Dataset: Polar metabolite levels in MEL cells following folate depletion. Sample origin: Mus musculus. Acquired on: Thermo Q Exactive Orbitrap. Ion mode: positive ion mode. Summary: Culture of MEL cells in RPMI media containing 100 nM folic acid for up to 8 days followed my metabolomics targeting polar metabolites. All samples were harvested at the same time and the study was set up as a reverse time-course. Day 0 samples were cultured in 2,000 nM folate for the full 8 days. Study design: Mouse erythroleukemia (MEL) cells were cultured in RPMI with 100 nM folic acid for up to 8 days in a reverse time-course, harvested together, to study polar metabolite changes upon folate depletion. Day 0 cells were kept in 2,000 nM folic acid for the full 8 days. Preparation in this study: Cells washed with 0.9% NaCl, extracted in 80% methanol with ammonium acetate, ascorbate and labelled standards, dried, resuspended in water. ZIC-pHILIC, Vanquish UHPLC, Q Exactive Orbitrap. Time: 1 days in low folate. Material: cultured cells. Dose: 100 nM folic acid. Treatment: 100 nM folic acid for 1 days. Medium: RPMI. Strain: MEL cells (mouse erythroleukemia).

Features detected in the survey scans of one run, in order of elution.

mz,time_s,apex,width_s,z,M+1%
756.552,329,5.5e4,12,-,-
273.157,329,7.2e4,14,-,-
176.066,330,2.3e5,17,-,-
132.097,330,1.9e5,9,-,-
250.051,330,1.0e5,26,-,-
198.112,330,1.0e5,162,-,-
308.117,330,8.4e4,25,-,-
261.121,330,7.9e4,30,-,-
183.083,330,6.9e4,7,-,-
550.629,330,6.5e4,9,-,-
187.108,330,6.1e4,14,-,-
377.203,330,6.0e4,4,-,-
371.326,330,5.4e4,26,-,-
132.142,330,5.4e4,16,-,-
87.100,332,2.9e5,19,-,-
188.092,332,2.0e5,51,-,-
370.233,332,1.9e5,17,1,23
132.108,332,1.6e5,6,-,-
129.066,332,8.3e4,22,-,-
648.462,332,8.0e4,146,-,-
311.185,332,6.8e4,36,-,-
180.102,332,6.7e4,19,-,-
789.616,332,6.4e4,10,-,-
89.071,332,6.2e4,7,-,-
170.118,332,6.1e4,7,-,-
272.138,332,5.3e4,6,-,-
469.436,332,1.5e5,16,1,29
234.077,333,3.2e5,242,-,-
221.092,333,2.2e5,19,-,-
236.124,333,1.6e5,19,-,-
664.460,333,1.4e5,265,-,-
141.123,333,9.5e4,17,-,-
228.123,333,9.0e4,72,-,-
156.077,333,8.3e4,45,-,-
216.058,333,8.1e4,19,-,-
132.061,333,7.3e4,9,-,-
707.540,333,7.0e4,10,-,-
720.587,333,7.0e4,9,-,-
236.164,333,6.3e4,14,-,-
209.069,333,5.7e4,7,-,-
203.184,333,5.7e4,10,-,-
259.982,333,5.6e4,9,-,-
216.196,333,5.4e4,9,-,-
185.092,333,5.3e4,17,-,-
138.116,335,7.9e5,19,-,-
190.107,335,4.4e5,132,-,-
209.092,335,2.8e5,19,-,-
252.102,335,1.6e5,16,-,-
132.107,335,1.5e5,19,-,-
138.122,335,1.3e5,20,-,-
126.066,335,8.8e4,42,-,-
770.603,335,7.5e4,12,-,-
86.060,335,7.2e4,43,-,-
196.072,335,6.7e4,27,-,-
238.180,335,6.2e4,38,-,-
143.040,335,5.9e4,10,-,-
340.212,335,5.5e4,4,-,-
286.201,335,5.5e4,4,-,-
144.138,336,1.8e5,216,-,-
243.170,336,1.8e5,22,-,-
241.059,336,1.2e5,151,-,-
290.269,336,7.3e4,121,-,-
703.574,336,6.0e4,13,-,-
259.103,338,8.0e5,16,-,-
70.065,338,8.1e4,140,-,-
332.145,338,6.4e4,24,-,-
243.206,338,5.6e4,7,-,-
283.190,338,5.4e4,29,-,-
172.097,338,5.4e4,17,-,-
168.158,338,5.4e4,20,-,-
148.025,339,9.0e4,17,-,-
100.112,339,7.6e4,78,-,-
212.091,339,6.8e4,6,-,-
145.097,339,6.6e4,7,-,-
281.086,339,5.4e4,13,-,-
288.119,341,1.4e5,13,-,-
260.107,341,9.7e4,7,-,-
211.200,341,8.9e4,27,-,-
340.268,341,7.3e4,17,-,-
183.149,342,1.5e5,156,-,-
217.095,342,1.2e5,19,-,-
200.128,342,7.6e4,26,-,-
216.087,343,1.0e5,14,-,-
170.118,343,7.0e4,7,-,-
354.337,343,6.3e4,14,-,-
88.051,345,9.8e4,11,-,-
128.045,345,8.3e4,14,-,-
148.097,345,6.2e4,14,-,-
212.128,345,5.3e4,7,-,-
84.056,346,2.6e5,19,-,-
193.064,346,1.4e5,58,-,-
242.094,346,1.0e5,11,-,-
320.071,346,8.4e4,14,-,-
112.087,346,7.2e4,9,-,-
268.104,346,6.1e4,11,-,-
76.076,346,6.0e4,11,-,-
281.174,346,5.6e4,30,-,-
257.152,346,5.4e4,7,-,-
305.171,346,5.2e4,19,-,-
162.069,348,3.1e5,9,-,-
